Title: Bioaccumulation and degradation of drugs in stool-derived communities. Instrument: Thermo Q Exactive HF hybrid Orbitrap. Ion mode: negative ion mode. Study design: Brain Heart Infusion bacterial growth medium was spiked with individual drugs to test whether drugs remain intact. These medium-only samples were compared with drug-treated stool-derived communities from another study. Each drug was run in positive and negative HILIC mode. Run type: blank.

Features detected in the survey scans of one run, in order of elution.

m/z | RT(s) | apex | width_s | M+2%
162.838 | 190 | 7.4e4 | 21 | -
87.924 | 190 | 6.7e4 | 13 | -
310.887 | 190 | 3.4e4 | 15 | -
410.812 | 190 | 2.8e4 | 8 | -
153.899 | 190 | 2.8e4 | 16 | -
285.909 | 190 | 1.1e5 | 16 | -
404.846 | 190 | 7.0e4 | 10 | -
111.008 | 190 | 5.1e4 | 2 | -
68.985 | 190 | 2.5e4 | 15 | -
98.906 | 190 | 2.5e4 | 18 | -
259.919 | 190 | 2.2e4 | 14 | -
341.836 | 190 | 2.2e4 | 5 | -
408.823 | 191 | 8.1e4 | 11 | -
289.886 | 191 | 2.6e4 | 2 | -
326.830 | 191 | 2.4e4 | 12 | -
207.918 | 191 | 1.8e5 | 42 | -
308.864 | 191 | 6.1e4 | 11 | -
190.975 | 191 | 4.3e4 | 7 | -
238.870 | 191 | 2.1e4 | 2 | -
159.886 | 191 | 3.0e4 | 11 | -
158.938 | 191 | 2.7e4 | 12 | -
275.880 | 192 | 6.6e4 | 19 | -
229.874 | 192 | 6.4e4 | 18 | -
224.908 | 192 | 5.2e4 | 30 | -
231.871 | 192 | 2.9e4 | 17 | -
376.851 | 192 | 2.2e4 | 7 | -
92.025 | 192 | 2.2e4 | 6 | -
225.897 | 192 | 8.7e4 | 18 | -
111.008 | 192 | 5.2e4 | 1 | -
164.836 | 192 | 2.8e4 | 10 | -
172.867 | 192 | 4.9e4 | 17 | -
126.880 | 192 | 4.3e4 | 13 | -
277.877 | 192 | 3.0e4 | 19 | -
192.932 | 193 | 2.7e4 | 12 | -
121.029 | 193 | 2.2e5 | 32 | -
265.877 | 193 | 3.7e4 | 9 | -
534.804 | 193 | 2.2e4 | 8 | -
430.862 | 193 | 2.2e4 | 10 | -
240.855 | 193 | 2.2e4 | 8 | -
143.071 | 193 | 2.2e4 | 5 | -
291.008 | 193 | 2.1e4 | 5 | -
119.024 | 193 | 2.1e4 | 16 | -
296.820 | 194 | 2.4e4 | 10 | -
111.008 | 194 | 5.6e4 | 4 | -
145.930 | 194 | 2.7e4 | 17 | -
318.891 | 194 | 2.5e4 | 8 | -
175.000 | 194 | 2.9e4 | 3 | -
235.926 | 195 | 2.5e5 | 17 | -
207.931 | 195 | 1.1e5 | 21 | -
325.862 | 195 | 4.2e4 | 13 | -
394.840 | 195 | 3.5e4 | 11 | -
197.902 | 195 | 2.5e4 | 22 | -
141.018 | 195 | 2.3e4 | 4 | -
288.936 | 195 | 4.4e4 | 9 | -
268.869 | 195 | 2.5e4 | 5 | -
191.946 | 195 | 1.0e5 | 20 | -
326.852 | 195 | 4.1e4 | 12 | -
227.894 | 195 | 3.4e4 | 14 | -
226.927 | 196 | 9.4e4 | 12 | -
202.929 | 196 | 7.3e4 | 28 | -
178.948 | 196 | 5.4e4 | 11 | -
456.861 | 196 | 3.5e4 | 13 | -
324.881 | 196 | 2.2e4 | 8 | -
123.019 | 196 | 2.2e4 | 17 | -
246.886 | 196 | 7.0e4 | 24 | -
372.902 | 196 | 5.5e4 | 9 | -
322.887 | 196 | 3.9e4 | 17 | -
438.856 | 196 | 3.0e4 | 14 | -
164.034 | 196 | 2.5e4 | 11 | -
146.971 | 196 | 2.3e4 | 8 | -
310.931 | 196 | 1.1e5 | 16 | -
466.817 | 196 | 5.6e4 | 14 | -
450.844 | 196 | 3.5e4 | 8 | -
191.928 | 196 | 3.3e4 | 4 | -
321.889 | 196 | 2.7e4 | 7 | -
176.960 | 196 | 3.1e4 | 16 | -
304.915 | 197 | 1.4e5 | 9 | -
248.909 | 197 | 4.7e4 | 14 | -
310.858 | 197 | 3.5e4 | 15 | -
208.917 | 197 | 3.1e4 | 16 | -
149.024 | 197 | 2.4e4 | 20 | -
378.846 | 197 | 2.4e4 | 14 | -
267.848 | 197 | 3.1e4 | 20 | -
390.873 | 197 | 2.4e4 | 15 | -
294.915 | 197 | 3.0e4 | 16 | -
190.882 | 197 | 2.4e4 | 11 | -
175.959 | 198 | 9.1e4 | 11 | -
374.897 | 198 | 4.2e4 | 9 | -
442.884 | 198 | 2.1e4 | 11 | -
111.008 | 198 | 6.0e4 | 2 | -
112.981 | 198 | 8.7e4 | 3 | -
61.996 | 198 | 2.6e4 | 18 | -
146.961 | 198 | 8.6e4 | 13 | -
164.927 | 198 | 6.4e4 | 18 | -
342.960 | 198 | 3.5e4 | 19 | -
388.874 | 199 | 9.7e4 | 15 | -
174.914 | 199 | 3.7e4 | 9 | -
316.897 | 199 | 2.3e4 | 13 | -
321.904 | 199 | 2.1e4 | 6 | -
113.008 | 199 | 1.6e5 | 3 | -
112.963 | 200 | 1.6e5 | 1 | -
274.972 | 200 | 6.4e4 | 17 | -
111.008 | 200 | 6.1e4 | 2 | -
112.990 | 200 | 5.7e4 | 3 | -
389.862 | 200 | 2.6e4 | 5 | -
166.924 | 200 | 2.3e4 | 13 | -
206.972 | 200 | 1.0e5 | 12 | -
154.932 | 200 | 2.7e4 | 10 | -
168.836 | 201 | 5.8e4 | 12 | -
191.067 | 201 | 2.8e4 | 15 | -
118.040 | 201 | 2.4e4 | 31 | -
160.061 | 201 | 2.2e4 | 4 | -
164.035 | 201 | 2.1e4 | 8 | -
154.974 | 201 | 1.9e5 | 12 | -
189.858 | 201 | 8.9e4 | 27 | -
197.852 | 201 | 5.3e4 | 10 | -
159.085 | 201 | 2.7e4 | 15 | -
128.974 | 201 | 5.7e4 | 10 | -
298.943 | 201 | 2.4e4 | 9 | -
256.955 | 202 | 1.2e5 | 11 | -
111.008 | 202 | 5.9e4 | 2 | -
265.851 | 202 | 4.2e4 | 25 | -
171.066 | 202 | 3.1e4 | 19 | -
228.960 | 202 | 3.0e4 | 8 | -
230.956 | 202 | 2.3e5 | 11 | -
178.977 | 202 | 1.1e5 | 12 | -
163.014 | 202 | 2.4e4 | 14 | -
152.978 | 202 | 1.2e5 | 12 | -
204.956 | 202 | 1.0e5 | 12 | -
280.938 | 202 | 3.8e4 | 7 | -
337.877 | 202 | 3.2e4 | 2 | -
378.918 | 202 | 3.0e4 | 22 | -
321.018 | 202 | 2.2e4 | 7 | -
119.024 | 202 | 2.1e4 | 2 | -
195.855 | 203 | 4.4e4 | 8 | -
211.000 | 203 | 2.3e4 | 4 | -
170.833 | 203 | 9.4e4 | 15 | -
355.020 | 203 | 2.4e4 | 7 | -
172.830 | 203 | 4.8e4 | 14 | -
61.978 | 203 | 2.6e4 | 25 | -
111.008 | 203 | 7.2e4 | 1 | -
102.975 | 203 | 3.5e4 | 13 | -
217.865 | 203 | 3.0e4 | 16 | -
194.082 | 204 | 5.5e4 | 14 | -
198.922 | 204 | 2.4e4 | 18 | -
246.853 | 204 | 2.2e4 | 2 | -
307.935 | 204 | 2.2e4 | 9 | -
250.145 | 204 | 2.2e4 | 6 | -
289.937 | 204 | 1.2e5 | 23 | -
337.030 | 204 | 2.2e4 | 3 | -
121.029 | 205 | 2.6e5 | 14 | -
254.939 | 205 | 3.7e4 | 12 | -
144.959 | 205 | 3.1e4 | 16 | -
68.985 | 205 | 2.8e4 | 6 | -
342.916 | 205 | 2.6e4 | 11 | -
190.972 | 205 | 2.5e4 | 1 | -
358.841 | 205 | 2.3e4 | 3 | -
306.938 | 205 | 2.2e4 | 12 | -
127.039 | 205 | 2.9e4 | 21 | -
91.000 | 205 | 2.6e4 | 4 | -
85.029 | 205 | 2.3e4 | 5 | -
262.002 | 205 | 2.2e4 | 2 | -
186.934 | 205 | 2.1e4 | 3 | -
185.081 | 205 | 3.0e4 | 37 | -
241.899 | 205 | 2.4e4 | 10 | -
138.906 | 205 | 2.3e4 | 21 | -
178.957 | 206 | 9.2e4 | 12 | -
174.998 | 206 | 2.7e4 | 11 | -
353.024 | 206 | 2.4e4 | 5 | -
92.025 | 206 | 2.3e4 | 2 | -
75.008 | 206 | 1.6e5 | 40 | -
215.868 | 206 | 4.9e4 | 20 | -
380.914 | 206 | 3.2e4 | 26 | -
310.887 | 206 | 2.6e4 | 13 | -
234.984 | 206 | 2.5e4 | 10 | -
198.966 | 206 | 2.4e4 | 23 | -
248.849 | 206 | 2.3e4 | 12 | -
188.912 | 206 | 4.2e4 | 32 | -
190.976 | 206 | 3.3e4 | 20 | -
90.027 | 206 | 2.3e4 | 15 | -
111.008 | 206 | 7.6e4 | 8 | -
190.879 | 206 | 2.3e4 | 15 | -
94.980 | 206 | 2.1e4 | 1 | -
311.169 | 206 | 2.1e4 | 5 | -
259.934 | 207 | 4.2e4 | 13 | -
174.828 | 207 | 2.6e4 | 10 | -
113.007 | 208 | 2.1e5 | 6 | -
226.978 | 208 | 1.5e5 | 31 | -
175.924 | 208 | 3.1e4 | 19 | -
314.874 | 208 | 2.6e4 | 20 | -
91.005 | 208 | 5.2e4 | 2 | -
276.929 | 208 | 4.4e4 | 14 | -
357.924 | 208 | 3.5e4 | 18 | -
192.900 | 208 | 3.1e4 | 13 | -
112.962 | 209 | 1.9e5 | 6 | -
90.986 | 209 | 9.0e4 | 2 | -
112.989 | 209 | 7.6e4 | 10 | -
291.008 | 209 | 2.6e4 | 13 | -
159.085 | 209 | 2.3e4 | 3 | -
219.845 | 210 | 3.4e4 | 39 | -
216.928 | 210 | 2.6e4 | 12 | -
118.022 | 210 | 2.5e4 | 4 | -
140.035 | 210 | 2.5e4 | 11 | -
247.001 | 210 | 2.4e4 | 7 | -
241.914 | 210 | 9.4e4 | 15 | -
172.910 | 210 | 3.7e4 | 18 | -
103.936 | 210 | 2.7e4 | 17 | -
333.839 | 210 | 2.7e4 | 4 | -
72.992 | 210 | 2.3e4 | 5 | -
109.040 | 210 | 2.2e4 | 7 | -
118.040 | 210 | 2.5e4 | 5 | -
226.909 | 210 | 2.4e4 | 11 | -
121.904 | 210 | 2.3e4 | 15 | -
396.891 | 210 | 2.2e4 | 4 | -
119.907 | 211 | 7.3e4 | 14 | -
292.945 | 211 | 2.9e4 | 12 | -
132.029 | 211 | 2.6e4 | 9 | -
358.842 | 211 | 2.5e4 | 14 | -
157.931 | 211 | 2.4e4 | 6 | -
285.942 | 211 | 2.4e4 | 7 | -
205.839 | 211 | 2.3e4 | 8 | -
355.020 | 211 | 2.4e4 | 9 | -
101.941 | 212 | 3.7e4 | 14 | -
130.113 | 212 | 3.7e4 | 18 | -
287.032 | 212 | 2.6e4 | 3 | -
292.896 | 213 | 2.7e4 | 5 | -
215.914 | 213 | 2.6e4 | 15 | -
174.926 | 213 | 1.1e5 | 23 | -
116.950 | 213 | 7.9e4 | 12 | -
111.008 | 213 | 6.2e4 | 3 | -
178.903 | 213 | 2.8e4 | 7 | -
248.978 | 213 | 2.4e4 | 9 | -
280.916 | 213 | 2.4e4 | 4 | -
199.851 | 213 | 1.1e5 | 16 | -
243.899 | 213 | 5.5e4 | 12 | -
124.954 | 213 | 2.6e4 | 6 | -
157.050 | 213 | 2.6e4 | 11 | -
200.851 | 213 | 2.5e4 | 18 | -
139.014 | 213 | 2.5e4 | 5 | -
349.013 | 213 | 2.2e4 | 3 | -
116.921 | 213 | 2.1e5 | 1 | -
130.936 | 213 | 4.2e4 | 4 | -
223.000 | 213 | 2.6e4 | 4 | -
169.916 | 213 | 2.5e4 | 3 | -
80.974 | 213 | 2.4e4 | 3 | -
197.894 | 213 | 2.3e4 | 10 | -
119.024 | 213 | 2.2e4 | 10 | -
214.859 | 214 | 3.4e4 | 9 | -
194.988 | 214 | 3.3e4 | 6 | -
112.003 | 214 | 3.0e4 | 17 | -
325.862 | 214 | 3.0e4 | 19 | -
250.145 | 214 | 2.5e4 | 3 | -
277.906 | 214 | 2.4e4 | 3 | -
149.007 | 214 | 2.8e4 | 4 | -
178.884 | 214 | 2.4e4 | 5 | -
142.928 | 215 | 8.4e4 | 8 | -
100.925 | 215 | 5.5e4 | 13 | -
112.040 | 215 | 2.4e4 | 3 | -
190.888 | 215 | 2.2e4 | 7 | -
115.003 | 215 | 2.1e4 | 3 | -
100.952 | 215 | 4.3e4 | 9 | -
330.899 | 215 | 3.2e4 | 12 | -
406.847 | 215 | 2.4e4 | 11 | -
319.003 | 215 | 2.2e4 | 6 | -
191.069 | 215 | 2.2e4 | 2 | -
214.071 | 215 | 2.2e4 | 5 | -
97.930 | 215 | 3.3e4 | 16 | -
221.842 | 215 | 3.0e4 | 18 | -
349.867 | 215 | 2.9e4 | 9 | -
172.941 | 215 | 2.2e4 | 7 | -
173.003 | 215 | 2.1e4 | 3 | -
111.008 | 215 | 6.2e4 | 2 | -
257.006 | 215 | 2.3e4 | 6 | -
598.517 | 215 | 2.3e4 | 6 | -
289.012 | 215 | 2.2e4 | 3 | -
146.926 | 215 | 2.1e4 | 7 | -
275.906 | 216 | 6.4e4 | 42 | -
146.969 | 216 | 2.5e4 | 4 | -
198.894 | 216 | 3.4e4 | 3 | -
296.820 | 216 | 3.3e4 | 20 | -
143.915 | 216 | 2.8e4 | 16 | -
286.841 | 216 | 2.9e4 | 11 | -
124.003 | 216 | 2.5e4 | 5 | -
340.836 | 216 | 2.4e4 | 5 | -
92.025 | 216 | 2.3e4 | 5 | -
165.019 | 216 | 2.1e4 | 6 | -
112.989 | 216 | 6.2e4 | 10 | -
86.024 | 216 | 2.4e4 | 35 | -
114.933 | 217 | 2.1e5 | 11 | -
148.918 | 217 | 7.1e4 | 19 | -
257.846 | 217 | 2.7e4 | 10 | -
142.981 | 217 | 2.6e4 | 5 | -
260.916 | 217 | 1.0e5 | 19 | -
100.951 | 217 | 4.6e4 | 14 | -
581.526 | 217 | 3.7e4 | 9 | -
159.085 | 217 | 3.0e4 | 5 | -
210.916 | 217 | 2.5e4 | 11 | -
127.039 | 217 | 2.3e4 | 2 | -
332.961 | 217 | 2.1e4 | 6 | -
144.920 | 218 | 2.2e4 | 5 | -
91.019 | 218 | 9.6e4 | 5 | -
273.017 | 218 | 4.6e4 | 15 | -
100.915 | 218 | 3.7e4 | 5 | -
135.044 | 218 | 2.6e4 | 6 | -
365.024 | 218 | 2.4e4 | 5 | -
126.880 | 218 | 2.3e4 | 7 | -
127.000 | 218 | 4.0e4 | 13 | -
156.894 | 218 | 2.4e4 | 3 | -
149.002 | 218 | 2.2e4 | 1 | -
194.905 | 219 | 2.4e5 | 20 | -
396.891 | 219 | 2.3e4 | 7 | -
157.931 | 219 | 2.2e4 | 6 | -
129.030 | 219 | 2.2e4 | 8 | -
111.008 | 219 | 7.0e4 | 2 | -
626.548 | 219 | 2.6e4 | 7 | -
152.996 | 219 | 2.1e4 | 8 | -
114.933 | 219 | 2.1e5 | 10 | -
339.009 | 219 | 2.8e4 | 13 | -
330.938 | 219 | 2.4e4 | 8 | -
254.853 | 219 | 3.3e4 | 17 | -
118.022 | 219 | 2.6e4 | 9 | -
259.934 | 219 | 2.1e4 | 3 | -
609.558 | 220 | 3.9e4 | 10 | -
164.034 | 220 | 2.7e4 | 9 | -
147.011 | 220 | 4.7e4 | 24 | -
228.905 | 220 | 3.9e4 | 18 | -
118.932 | 220 | 3.7e4 | 11 | -
284.841 | 220 | 2.5e4 | 11 | -
292.896 | 220 | 2.3e4 | 8 | -
223.000 | 220 | 2.3e4 | 3 | -
118.029 | 220 | 2.3e4 | 4 | -
299.919 | 220 | 1.8e5 | 24 | -
118.926 | 220 | 1.1e5 | 11 | -
276.018 | 220 | 4.0e4 | 22 | -
233.970 | 220 | 3.0e4 | 30 | -
186.865 | 221 | 2.8e4 | 7 | -
149.007 | 221 | 2.7e4 | 7 | -
245.895 | 221 | 2.2e4 | 8 | -
88.987 | 221 | 8.7e4 | 28 | -
90.988 | 221 | 7.7e4 | 7 | -
91.019 | 221 | 7.3e4 | 3 | -
111.008 | 221 | 7.2e4 | 7 | -
262.002 | 221 | 2.9e4 | 5 | -
198.894 | 221 | 2.6e4 | 7 | -
303.896 | 221 | 2.5e4 | 8 | -
126.880 | 221 | 2.3e4 | 4 | -
178.884 | 222 | 3.3e4 | 11 | -
140.985 | 222 | 1.1e5 | 5 | -
353.024 | 222 | 2.6e4 | 7 | -
146.987 | 222 | 2.5e4 | 1 | -
283.021 | 222 | 2.3e4 | 6 | -
248.960 | 222 | 2.4e5 | 41 | -
191.013 | 222 | 2.8e4 | 4 | -
140.035 | 222 | 2.5e4 | 12 | -
240.911 | 223 | 1.4e5 | 22 | -
214.880 | 223 | 8.5e4 | 31 | -
301.012 | 223 | 3.8e4 | 5 | -
91.007 | 223 | 2.6e4 | 3 | -
193.009 | 223 | 2.5e4 | 2 | -
316.909 | 223 | 2.4e4 | 4 | -
156.894 | 224 | 2.3e4 | 4 | -
180.066 | 224 | 4.2e4 | 10 | -
247.001 | 224 | 2.9e4 | 5 | -
102.956 | 225 | 1.1e5 | 16 | -
160.841 | 225 | 7.4e4 | 8 | -
162.838 | 225 | 7.1e4 | 10 | -
209.004 | 225 | 5.6e4 | 8 | -
221.903 | 225 | 3.6e4 | 9 | -
241.010 | 225 | 6.3e4 | 14 | -
140.035 | 226 | 2.9e4 | 3 | -
281.025 | 226 | 2.8e4 | 4 | -
265.951 | 226 | 2.4e4 | 4 | -
98.906 | 226 | 2.3e4 | 4 | -
200.998 | 226 | 2.3e4 | 2 | -
156.925 | 226 | 2.1e4 | 4 | -
291.008 | 226 | 3.7e4 | 6 | -
94.980 | 226 | 2.8e4 | 13 | -
187.888 | 226 | 2.4e4 | 3 | -
237.035 | 226 | 2.1e4 | 3 | -
144.991 | 226 | 8.5e4 | 14 | -
140.985 | 227 | 1.3e5 | 5 | -
238.870 | 227 | 4.3e4 | 5 | -
94.994 | 227 | 1.4e5 | 7 | -
248.922 | 227 | 8.0e4 | 14 | -
234.872 | 227 | 4.0e4 | 8 | -
119.946 | 227 | 1.4e5 | 10 | -
135.970 | 227 | 6.8e4 | 11 | -
223.020 | 227 | 4.3e4 | 13 | -
132.029 | 227 | 3.9e4 | 12 | -
159.007 | 227 | 3.5e4 | 4 | -
